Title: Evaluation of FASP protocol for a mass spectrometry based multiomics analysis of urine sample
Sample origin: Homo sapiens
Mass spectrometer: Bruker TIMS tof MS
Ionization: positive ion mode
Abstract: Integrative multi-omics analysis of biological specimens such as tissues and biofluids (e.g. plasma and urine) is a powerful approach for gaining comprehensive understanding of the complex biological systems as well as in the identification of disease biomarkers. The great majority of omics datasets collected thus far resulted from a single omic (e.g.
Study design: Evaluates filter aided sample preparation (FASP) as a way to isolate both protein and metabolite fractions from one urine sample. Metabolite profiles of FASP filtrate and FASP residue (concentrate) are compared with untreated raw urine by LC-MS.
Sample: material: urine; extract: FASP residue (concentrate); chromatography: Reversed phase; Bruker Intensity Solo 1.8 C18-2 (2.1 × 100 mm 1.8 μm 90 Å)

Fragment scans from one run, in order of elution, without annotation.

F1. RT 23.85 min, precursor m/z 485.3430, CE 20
MZ	intensity
45.035	633
57.069	1000
76.933	150
163.147	583
204.135	150
231.911	783
271.147	333
277.693	150
277.902	933
286.119	150
309.152	483
330.842	517
335.369	150
363.236	200
369.371	150
382.345	150
441.319	433

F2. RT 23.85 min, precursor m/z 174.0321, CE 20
MZ	intensity
42.594	214
50.436	214
73.960	214
84.170	214
115.815	214
131.970	1000

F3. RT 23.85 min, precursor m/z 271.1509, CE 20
MZ	intensity
45.043	936
58.065	661
61.039	1000
156.974	839
168.954	919
169.926	581
228.979	677
234.021	145
242.245	581
254.247	597

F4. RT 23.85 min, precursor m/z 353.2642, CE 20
MZ	intensity
57.070	1000
61.039	800
71.085	945
149.928	982
175.108	455
219.935	655
246.890	364
283.835	491

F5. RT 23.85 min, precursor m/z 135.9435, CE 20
MZ	intensity
51.664	1000
77.845	1000
101.247	1000

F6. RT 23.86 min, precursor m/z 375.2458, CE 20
MZ	intensity
69.068	123
149.912	25
187.946	25
196.223	25
216.827	87
231.936	120
286.919	55
334.723	55
340.181	96
375.246	1000

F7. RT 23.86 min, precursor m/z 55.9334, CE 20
MZ	intensity
55.221	192
55.933	1000

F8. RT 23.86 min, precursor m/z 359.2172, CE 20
MZ	intensity
55.054	1000
107.056	153
158.001	661
164.036	610
170.923	695
188.770	153
229.905	610
359.217	576

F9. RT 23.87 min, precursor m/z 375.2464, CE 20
MZ	intensity
123.117	125
144.994	199
146.043	27
167.956	27
271.207	86
375.247	1000

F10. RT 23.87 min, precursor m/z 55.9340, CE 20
MZ	intensity
55.934	1000

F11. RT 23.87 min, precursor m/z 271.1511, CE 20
MZ	intensity
126.973	969
174.189	281
202.952	1000
254.244	594
263.242	281

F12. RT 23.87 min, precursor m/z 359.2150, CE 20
MZ	intensity
57.071	750
97.026	1000
111.954	188
115.955	792
143.980	188
165.960	188
190.021	188
226.966	688
321.656	188

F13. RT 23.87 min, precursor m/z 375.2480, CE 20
MZ	intensity
44.057	247
128.070	259
137.866	169
239.795	51
249.950	214
257.864	309
318.973	157
322.689	51
365.707	51
375.247	1000

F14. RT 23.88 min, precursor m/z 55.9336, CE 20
MZ	intensity
44.418	92
44.931	92
47.723	92
53.325	92
55.933	1000

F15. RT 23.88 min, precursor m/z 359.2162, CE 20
MZ	intensity
95.084	684
147.914	158
229.136	702
301.070	1000
307.182	158
359.217	491

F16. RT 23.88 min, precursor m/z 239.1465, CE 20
MZ	intensity
45.033	1000
57.070	141
136.135	28
141.995	28
164.982	37
183.168	28
192.202	28
216.028	28

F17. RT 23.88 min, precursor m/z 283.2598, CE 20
MZ	intensity
43.017	138
43.054	125
43.063	151
45.033	1000
48.132	28
55.053	172
57.069	354
58.995	107
71.082	172
71.828	50
95.461	28
104.483	28
105.246	28
132.684	28
147.740	28
148.987	122
149.132	100
162.991	91
203.032	88
213.975	179
265.250	144
273.661	28

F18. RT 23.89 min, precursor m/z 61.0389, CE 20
MZ	intensity
49.802	1000

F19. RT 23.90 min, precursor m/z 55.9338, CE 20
MZ	intensity
40.635	140
55.934	1000

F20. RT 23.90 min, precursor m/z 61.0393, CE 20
MZ	intensity
60.950	1000

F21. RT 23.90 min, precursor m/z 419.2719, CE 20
MZ	intensity
141.995	273
300.273	273
354.700	273
368.954	273
419.267	1000

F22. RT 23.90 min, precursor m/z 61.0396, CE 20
MZ	intensity
44.979	1000

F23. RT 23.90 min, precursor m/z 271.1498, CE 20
MZ	intensity
45.034	1000
90.946	141
107.928	812
130.980	781
132.906	359
150.911	453
254.244	469

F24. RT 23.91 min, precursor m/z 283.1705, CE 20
MZ	intensity
41.039	532
43.017	279
43.054	351
45.035	1000
48.692	81
53.008	81
57.071	496
67.057	631
103.141	81
137.241	81
189.930	81
218.593	81
259.395	81

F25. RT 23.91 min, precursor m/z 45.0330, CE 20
MZ	intensity
42.635	1000

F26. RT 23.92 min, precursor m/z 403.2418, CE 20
MZ	intensity
90.046	118
102.988	118
196.219	118
225.214	118
231.144	1000
242.825	566
289.200	118
316.239	118
326.676	118
403.245	974

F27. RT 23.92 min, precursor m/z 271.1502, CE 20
MZ	intensity
45.033	768
55.054	1000
57.069	667
78.315	130
86.060	710
94.822	130
95.917	130
103.310	130
128.969	130
150.911	391
154.762	130
254.244	493

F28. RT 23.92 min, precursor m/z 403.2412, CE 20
MZ	intensity
207.237	65
231.054	65
251.892	65
335.231	180
403.242	1000

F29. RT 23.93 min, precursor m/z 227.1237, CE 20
MZ	intensity
45.033	1000
61.090	148
69.069	951
77.038	721

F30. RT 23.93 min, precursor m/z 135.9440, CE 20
MZ	intensity
49.739	474
54.867	474
55.934	1000
84.994	474
110.300	474
113.543	474

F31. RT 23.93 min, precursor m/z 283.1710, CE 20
MZ	intensity
41.039	529
41.204	74
45.034	1000
56.546	74
57.070	331
71.046	471
95.558	74
133.089	74
177.608	74
180.975	74
183.351	74
186.477	74
195.172	347
265.506	74

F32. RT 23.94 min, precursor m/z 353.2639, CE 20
MZ	intensity
45.032	765
54.920	132
71.085	750
73.026	1000
128.873	544
178.947	544
187.938	529
228.063	132
261.181	132
263.092	676
275.745	132
349.351	132

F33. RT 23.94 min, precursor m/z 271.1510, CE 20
MZ	intensity
45.037	791
57.070	1000
101.067	134
150.934	687
169.921	269
181.009	537
187.939	537
209.923	702
242.245	657
254.241	761

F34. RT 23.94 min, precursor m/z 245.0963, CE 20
MZ	intensity
55.018	1000
71.085	490
72.472	177
77.599	177
111.051	177
203.417	177
239.676	177

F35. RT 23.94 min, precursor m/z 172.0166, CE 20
MZ	intensity
46.610	750
55.933	1000
56.319	750
58.665	750
116.377	750
117.220	750
153.581	750
157.567	750

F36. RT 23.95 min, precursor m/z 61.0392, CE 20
MZ	intensity
43.984	1000
47.966	1000

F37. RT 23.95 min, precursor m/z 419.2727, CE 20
MZ	intensity
116.907	106
149.021	376
189.883	224
224.970	165
229.883	600
286.941	471
312.293	224
318.385	259
343.413	106
359.213	365
386.750	106
419.274	1000

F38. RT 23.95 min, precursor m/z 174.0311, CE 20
MZ	intensity
43.017	1000
49.173	196
55.933	935
57.033	1000
126.713	196

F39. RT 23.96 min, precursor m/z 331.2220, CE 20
MZ	intensity
43.017	691
53.937	245
85.097	617
113.977	372
130.976	447
149.958	266
186.933	394
221.124	542
241.951	511
255.017	362
331.222	1000

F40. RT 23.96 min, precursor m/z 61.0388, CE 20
MZ	intensity
48.224	1000

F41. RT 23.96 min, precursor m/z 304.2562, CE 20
MZ	intensity
57.070	865
133.961	635
168.879	692
169.103	173
184.950	673
184.965	1000
195.943	442
243.918	481
301.375	173

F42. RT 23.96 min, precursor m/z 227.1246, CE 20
MZ	intensity
46.034	1000
55.053	557
72.081	529

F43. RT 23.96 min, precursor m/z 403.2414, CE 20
MZ	intensity
59.048	357
61.039	1000
210.029	655
218.072	107
228.063	107
252.079	428
317.313	107
403.239	869

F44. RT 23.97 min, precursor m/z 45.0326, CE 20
MZ	intensity
44.687	1000

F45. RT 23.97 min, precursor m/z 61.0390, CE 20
MZ	intensity
57.382	1000

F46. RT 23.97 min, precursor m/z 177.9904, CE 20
MZ	intensity
48.802	158
55.931	1000
71.951	474
77.765	158
101.237	158
117.255	158
142.173	158

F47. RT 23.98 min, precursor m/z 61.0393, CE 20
MZ	intensity
41.820	333
43.983	1000
51.301	333

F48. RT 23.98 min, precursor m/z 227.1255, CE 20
MZ	intensity
96.101	209
120.950	1000
136.063	209
142.895	209
215.772	209

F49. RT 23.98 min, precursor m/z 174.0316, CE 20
MZ	intensity
54.124	1000
89.861	1000
98.246	1000
169.981	1000

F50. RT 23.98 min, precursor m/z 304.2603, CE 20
MZ	intensity
53.946	173
55.935	923
106.922	365
166.888	500
191.891	750
209.055	865
220.918	1000
245.913	539

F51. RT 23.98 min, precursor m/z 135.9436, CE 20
MZ	intensity
51.933	529
58.117	529
101.020	1000
105.837	529
119.514	529
